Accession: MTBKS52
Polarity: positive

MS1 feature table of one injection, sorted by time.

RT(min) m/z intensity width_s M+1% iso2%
15.83 608.613 4.8e1 4 - -
15.83 661.645 1.6e1 4 - -
15.83 689.662 1.5e1 4 - -
15.83 716.711 1.5e1 5 - -
15.83 717.683 1.0e1 3 - -
15.84 508.484 3.5e1 8 - -
15.84 581.582 3.0e1 13 - -
15.84 678.667 2.7e1 3 - -
15.84 561.512 2.1e1 5 - -
15.84 138.979 2.0e1 7 - -
15.84 101.511 1.7e1 4 - -
15.84 597.623 1.7e1 4 - -
15.85 184.987 6.0e1 4 - -
15.85 634.618 4.8e1 4 - -
15.85 579.567 3.8e1 11 - -
15.85 494.459 2.3e1 4 - -
15.86 590.562 4.0e1 4 - -
15.86 146.980 2.4e1 5 - -
15.86 670.633 2.3e1 6 - -
15.86 705.701 1.6e1 3 - -
15.86 594.591 5.1e1 13 - -
15.86 648.632 3.8e1 5 - -
15.86 551.540 3.3e1 5 - -
15.86 680.691 2.3e1 5 - -
15.86 642.605 1.9e1 7 - -
15.86 541.559 1.6e1 5 - -
15.87 182.966 4.5e1 15 - -
15.87 610.622 3.7e1 3 - -
15.87 684.632 1.6e1 5 - -
15.88 632.612 4.6e1 5 - -
15.88 510.497 3.4e1 13 - -
15.88 591.571 3.2e1 5 - -
15.88 549.513 2.7e1 9 - -
15.88 186.989 2.4e1 6 - -
15.88 628.567 2.3e1 4 - -
15.88 720.730 1.9e1 6 - -
15.88 655.599 1.2e1 2 - -
15.88 627.581 1.1e1 4 - -
15.88 436.375 1.1e1 8 - -
15.89 660.644 3.3e1 14 - -
15.89 631.599 2.7e1 5 - -
15.89 583.595 2.3e1 10 - -
15.89 640.675 1.9e1 4 - -
15.89 380.219 1.7e1 3 - -
15.89 115.971 1.7e1 5 - -
15.89 470.467 1.5e1 8 - -
15.90 538.532 5.3e1 16 - -
15.90 536.525 4.5e1 3 - -
15.90 662.664 4.1e1 8 - -
15.90 565.553 3.1e1 5 - -
15.90 674.650 2.6e1 5 - -
15.90 365.114 2.3e1 8 - -
15.90 642.588 2.2e1 3 - -
15.90 165.998 1.3e1 4 - -
15.90 497.480 1.2e1 5 - -
15.91 636.633 4.4e1 8 - -
15.91 650.654 3.8e1 3 - -
15.91 616.591 3.7e1 5 - -
15.91 647.623 3.1e1 9 - -
15.91 659.622 2.7e1 4 - -
15.91 656.612 2.5e1 9 - -
15.91 575.528 2.3e1 7 - -
15.91 507.271 1.8e1 5 - -
15.91 552.546 6.0e1 13 - -
15.91 608.604 4.8e1 3 - -
15.91 532.491 2.0e1 6 - -
15.91 284.910 1.6e1 7 - -
15.92 562.539 4.7e1 7 54 -
15.92 574.536 3.3e1 12 - -
15.92 546.504 2.6e1 4 - -
15.92 569.578 2.1e1 5 - -
15.92 110.023 2.0e1 5 - -
15.92 504.457 1.4e1 4 - -
15.93 111.523 4.7e1 13 - -
15.93 534.501 3.2e1 5 - -
15.93 692.688 2.9e1 9 - -
15.93 520.484 2.7e1 19 - -
15.93 690.682 2.6e1 5 - -
15.93 689.672 1.9e1 3 - -
15.93 101.009 1.1e1 4 - -
15.94 674.662 2.6e1 4 - -
15.94 555.566 2.2e1 4 - -
15.94 142.993 1.9e1 5 - -
15.94 245.883 1.8e1 4 - -
15.94 718.735 1.6e1 4 - -
15.94 217.108 1.2e1 4 - -
15.95 576.549 5.8e1 41 - -
15.95 604.579 5.3e1 14 - -
15.95 184.988 4.5e1 3 - -
15.95 638.652 4.1e1 9 - -
15.95 666.675 3.2e1 4 - -
15.95 223.990 3.0e1 5 - -
15.95 136.023 1.4e1 9 - -
15.95 514.527 1.4e1 4 - -
15.96 636.645 4.7e1 6 - -
15.96 594.602 4.6e1 5 - -
15.96 632.605 4.3e1 3 - -
15.96 605.586 3.6e1 12 - -
15.96 589.554 3.1e1 6 - -
15.96 587.530 1.6e1 6 - -
15.96 170.102 9.6e0 5 - -
15.97 591.569 3.6e1 3 - -
15.97 102.130 3.2e1 15 - -
15.97 657.624 2.0e1 3 - -
15.97 100.011 2.0e1 5 - -
15.97 596.609 3.8e1 7 - -
15.97 630.589 3.7e1 9 - -
15.97 602.570 3.6e1 6 - -
15.97 672.636 2.4e1 3 - -
15.97 141.993 2.3e1 5 - -
15.98 582.588 4.6e1 11 - -
15.98 588.546 4.3e1 7 - -
15.98 146.984 3.4e1 4 - -
15.98 556.573 2.3e1 5 - -
15.98 551.538 2.0e1 4 - -
15.98 530.479 1.0e1 4 - -
15.99 146.988 2.8e1 8 - -
15.99 284.187 2.4e1 5 - -
16.00 580.580 6.2e1 10 - -
16.00 606.596 5.7e1 15 - -
16.00 660.639 4.1e1 5 - -
16.00 676.676 2.9e1 4 - -
16.00 927.227 1.9e1 5 - -
16.00 671.614 1.7e1 5 - -
16.01 540.552 4.6e1 4 - -
16.01 582.605 4.5e1 7 - -
16.01 631.594 2.8e1 3 - -
16.01 706.696 2.6e1 5 - -
16.01 589.540 2.1e1 4 - -
16.01 171.155 1.4e1 6 - -
16.01 175.148 1.4e1 3 - -
16.02 275.278 5.3e1 4 - -
16.02 243.886 3.7e1 4 - -
16.02 182.193 2.3e1 14 - -
16.02 284.923 2.1e1 7 - -
16.02 716.724 2.0e1 4 - -
16.02 509.481 1.5e1 8 - -
16.02 486.503 1.0e1 5 - -
16.02 646.616 4.8e1 12 - -
16.02 332.298 4.6e1 4 - -
16.02 650.660 3.2e1 4 - -
16.02 508.476 2.0e1 3 - -
16.02 480.453 1.4e1 2 - -
16.02 147.118 1.4e1 4 - -
16.03 652.670 3.3e1 4 - -
16.03 560.515 2.5e1 3 - -
16.03 549.519 2.3e1 4 - -
16.03 684.646 1.9e1 5 - -
16.03 339.350 1.6e1 6 - -
16.03 102.081 1.2e1 4 - -
16.04 141.985 2.9e1 4 - -
16.04 702.669 2.6e1 6 - -
16.04 101.013 1.3e1 6 - -
16.04 558.486 1.1e1 4 - -
16.05 594.590 6.2e1 17 - -
16.05 649.634 2.6e1 10 - -
16.05 113.018 2.0e1 8 - -
16.05 570.585 1.9e1 6 - -
16.06 630.599 4.3e1 10 - -
16.06 646.625 4.3e1 29 - -
16.06 565.555 3.1e1 5 - -
16.06 688.657 3.0e1 5 - -
16.06 603.569 2.7e1 6 - -
16.06 584.610 2.1e1 7 - -
16.06 514.542 1.4e1 4 - -
16.07 678.688 3.6e1 3 - -
16.07 522.500 3.5e1 11 - -
16.07 676.649 3.0e1 4 - -
16.07 673.643 2.3e1 5 - -
16.07 496.482 2.1e1 3 - -
16.07 471.350 1.2e1 5 - -
16.07 443.338 1.2e1 3 - -
16.08 618.594 5.7e1 10 - -
16.08 550.532 4.6e1 25 - -
16.08 548.520 3.7e1 6 - -
16.08 569.569 2.9e1 5 - -
16.08 498.505 2.7e1 5 - -
16.08 625.659 2.4e1 5 - -
16.08 523.485 2.0e1 6 - -
16.08 527.550 1.7e1 5 - -
16.08 742.693 1.3e1 5 - -
16.08 170.102 1.1e1 4 - -
16.08 590.560 4.9e1 8 - -
16.08 568.576 4.9e1 4 - -
16.08 284.293 2.6e1 5 - -
16.08 927.262 1.7e1 7 - -
16.09 562.531 5.1e1 4 50 -
16.09 567.568 3.7e1 16 - -
16.09 577.546 3.5e1 20 - -
16.09 560.524 3.3e1 5 - -
16.09 534.498 2.8e1 9 - -
16.09 682.630 1.9e1 3 - -
16.09 468.455 1.6e1 5 - -
16.09 724.683 1.4e1 4 - -
16.10 618.585 5.5e1 4 - -
16.10 632.605 4.7e1 8 - -
16.10 610.611 4.2e1 4 - -
16.10 562.544 3.6e1 4 - -
16.10 553.555 3.3e1 7 - -
16.10 537.530 2.6e1 4 - -
16.10 484.493 1.8e1 3 - -
16.10 627.558 1.8e1 5 - -
16.11 636.642 5.1e1 18 - -
16.11 579.562 4.2e1 7 - -
16.11 524.517 4.1e1 6 - -
16.11 645.611 2.4e1 7 - -
16.11 544.479 2.1e1 6 - -
16.11 215.133 1.6e1 5 - -
16.12 540.554 4.4e1 5 - -
16.12 548.511 4.3e1 5 - -
16.12 609.595 3.9e1 5 - -
16.12 670.629 2.2e1 2 - -
16.12 391.289 1.5e1 5 - -
16.12 102.089 1.4e1 4 - -
16.12 685.624 1.1e1 5 - -
16.13 631.591 2.9e1 9 - -
16.13 686.656 2.2e1 9 - -
16.13 528.544 1.7e1 4 - -
16.13 102.095 1.4e1 6 - -
16.13 650.659 4.9e1 7 - -
16.13 634.621 4.3e1 3 - -
16.13 676.664 3.6e1 6 - -
16.13 633.602 3.5e1 5 - -
16.13 512.516 2.8e1 8 - -
16.13 641.580 2.7e1 6 - -
16.13 526.531 2.6e1 3 - -
16.13 165.995 1.1e1 6 - -
16.14 616.577 3.9e1 3 - -
16.14 581.573 3.8e1 4 - -
16.14 140.998 3.0e1 23 - -
16.14 243.888 2.9e1 3 - -
16.14 675.658 2.5e1 3 - -
16.14 665.683 2.1e1 5 - -
16.14 521.470 1.9e1 3 - -
16.14 142.993 1.5e1 5 - -
16.15 568.578 5.3e1 5 - -
16.15 143.965 4.0e1 16 - -
16.15 496.480 2.8e1 4 - -
16.15 704.688 2.4e1 4 - -
16.16 538.532 5.0e1 9 - -
16.16 607.598 4.5e1 10 - -
16.16 102.130 3.4e1 11 - -
16.16 672.642 3.2e1 7 - -
16.16 569.594 1.7e1 5 - -
16.17 634.633 4.6e1 5 - -
16.17 250.184 4.5e1 4 - -
16.17 671.639 4.3e1 3 - -
16.17 254.248 3.6e1 2 - -
16.17 228.199 3.6e1 2 - -
16.17 635.618 3.2e1 7 - -
16.17 663.655 2.4e1 4 - -
16.17 629.566 2.1e1 3 - -
16.17 738.667 1.2e1 5 - -
16.18 100.510 4.1e1 20 - -
16.18 652.667 3.3e1 4 - -
16.18 103.961 2.6e1 16 - -
16.18 273.169 2.6e1 6 - -
16.18 365.105 2.5e1 14 - -
16.18 715.200 2.1e1 11 - -
16.18 112.519 1.8e1 13 - -
16.18 507.479 1.5e1 6 - -
16.18 619.451 1.4e1 5 - -
16.18 105.958 1.3e1 8 - -
16.18 742.706 1.2e1 4 - -
16.18 596.625 4.9e1 5 - -
16.18 146.987 3.9e1 7 - -
16.18 563.527 2.7e1 11 - -
16.18 546.497 2.5e1 3 - -
16.18 482.467 2.0e1 2 - -
16.18 284.918 1.4e1 3 - -
16.19 580.577 5.8e1 12 - -
16.19 562.534 3.7e1 5 - -
16.19 616.589 3.5e1 3 - -
16.19 675.648 2.8e1 6 - -
16.19 670.640 1.7e1 5 - -
16.19 170.093 1.4e1 4 - -
16.19 519.450 1.2e1 5 - -
16.20 582.585 4.8e1 6 - -
16.20 660.638 4.1e1 3 - -
16.20 674.645 3.9e1 6 - -
16.20 406.333 2.5e1 4 - -
16.20 600.536 2.3e1 8 - -
16.20 694.676 2.2e1 4 - -
16.20 521.478 1.5e1 7 - -
16.21 608.605 5.1e1 5 - -
16.21 638.645 4.7e1 4 - -
16.21 646.624 3.7e1 7 - -
16.21 524.514 3.3e1 6 - -
16.21 688.659 3.0e1 13 - -
16.21 603.562 3.0e1 7 - -
16.21 182.965 2.8e1 9 - -
16.22 592.573 6.1e1 5 - -
16.22 606.589 5.6e1 11 - -
16.22 607.585 4.3e1 5 - -
16.22 609.597 3.4e1 3 - -
16.22 684.632 1.9e1 3 - -
16.22 223.990 1.9e1 5 - -
16.22 413.272 1.7e1 4 - -
16.23 620.618 5.2e1 6 - -
16.23 662.642 4.8e1 7 - -
16.23 649.643 3.0e1 3 - -
16.23 628.585 2.7e1 8 - -
16.23 573.497 1.9e1 2 - -
16.23 541.518 1.7e1 5 - -
16.23 384.357 1.1e1 9 - -
16.24 597.592 2.2e1 4 - -
16.24 718.697 2.0e1 5 - -
16.24 500.529 1.5e1 7 - -
16.24 113.018 1.3e1 9 - -
16.24 552.556 5.9e1 5 - -
16.24 634.153 4.0e1 4 - -
16.24 510.495 3.2e1 5 - -
16.24 619.592 3.0e1 4 - -
16.24 674.657 2.7e1 3 - -
16.24 223.994 2.1e1 6 - -
16.24 570.590 2.1e1 4 - -
16.24 215.136 1.8e1 3 - -
16.24 640.568 1.8e1 5 - -
16.25 608.611 5.9e1 18 - -
16.25 536.511 3.6e1 5 - -
16.25 607.597 3.6e1 11 - -
16.25 575.514 2.4e1 5 - -
16.25 630.191 2.1e1 3 - -
16.25 726.656 1.6e1 6 - -
16.25 241.888 1.1e1 5 - -
16.26 588.551 3.5e1 4 - -
16.26 526.534 3.2e1 3 - -
16.26 702.676 3.1e1 7 - -
16.26 714.672 1.6e1 4 - -
16.26 927.246 1.3e1 8 - -
16.27 568.575 5.8e1 5 - -
16.27 554.561 4.5e1 25 - -
16.27 186.982 1.7e1 6 - -
16.27 171.152 1.2e1 13 - -
16.27 528.456 9.3e0 3 - -
16.28 602.567 3.5e1 5 - -
16.28 577.565 2.9e1 5 - -
16.28 645.613 2.8e1 3 - -
16.28 243.889 2.7e1 5 - -
16.28 615.558 2.7e1 9 - -
16.28 170.102 1.5e1 4 - -
16.28 105.962 1.2e1 3 - -
16.28 760.738 1.2e1 3 - -
16.28 320.314 9.6e0 5 - -
16.29 548.508 4.3e1 5 - -
16.29 658.632 2.6e1 6 - -
16.29 480.455 1.4e1 4 - -
16.29 713.654 1.3e1 7 - -
16.29 149.024 1.1e1 5 - -
16.29 620.608 5.7e1 14 - -
16.29 652.659 3.4e1 10 - -
16.29 643.583 2.0e1 6 - -
16.29 640.676 1.7e1 6 - -
16.30 605.579 4.3e1 11 - -
16.30 538.538 3.6e1 4 - -
16.30 560.507 2.6e1 4 - -
16.30 613.542 2.0e1 5 - -
16.30 587.520 1.8e1 4 - -
16.30 511.515 1.6e1 4 - -
16.30 701.658 1.5e1 5 - -
16.30 250.183 1.2e1 5 - -
16.31 676.670 4.5e1 7 - -
16.31 593.570 3.4e1 3 - -
16.31 589.544 2.3e1 8 - -
16.31 685.619 1.7e1 4 - -
16.31 927.226 1.7e1 4 - -
16.32 604.573 5.3e1 12 - -
16.32 146.983 4.8e1 14 - -
16.32 565.551 3.9e1 9 - -
16.32 526.542 2.6e1 5 - -
16.32 612.664 2.1e1 4 - -
16.33 592.584 5.9e1 11 - -
16.33 660.627 3.4e1 5 - -
16.33 524.520 3.4e1 7 - -
16.34 564.549 4.7e1 7 - -
16.34 538.525 4.2e1 4 - -
16.34 273.171 3.1e1 5 - -
16.34 406.338 2.4e1 9 - -
16.34 653.685 2.0e1 3 - -
16.34 730.711 1.9e1 5 - -
16.34 701.609 1.6e1 6 - -
16.34 145.960 1.3e1 6 - -
16.35 618.594 4.9e1 5 - -
16.35 139.995 3.8e1 4 - -
16.35 678.680 3.5e1 9 - -
16.35 602.549 3.5e1 8 - -
16.35 579.552 3.2e1 5 - -
16.35 656.612 2.9e1 6 - -
16.35 182.194 2.8e1 12 - -
16.35 695.679 1.6e1 4 - -
16.35 391.284 1.6e1 6 - -
16.35 355.282 1.2e1 4 - -
16.35 582.601 3.9e1 4 - -
16.35 676.657 3.3e1 8 - -
16.35 647.617 3.2e1 5 - -
16.35 628.581 3.1e1 4 - -
16.35 143.960 2.3e1 7 - -
16.35 687.646 1.7e1 5 - -
16.35 124.088 1.0e1 6 - -
16.36 622.618 5.0e1 9 - -
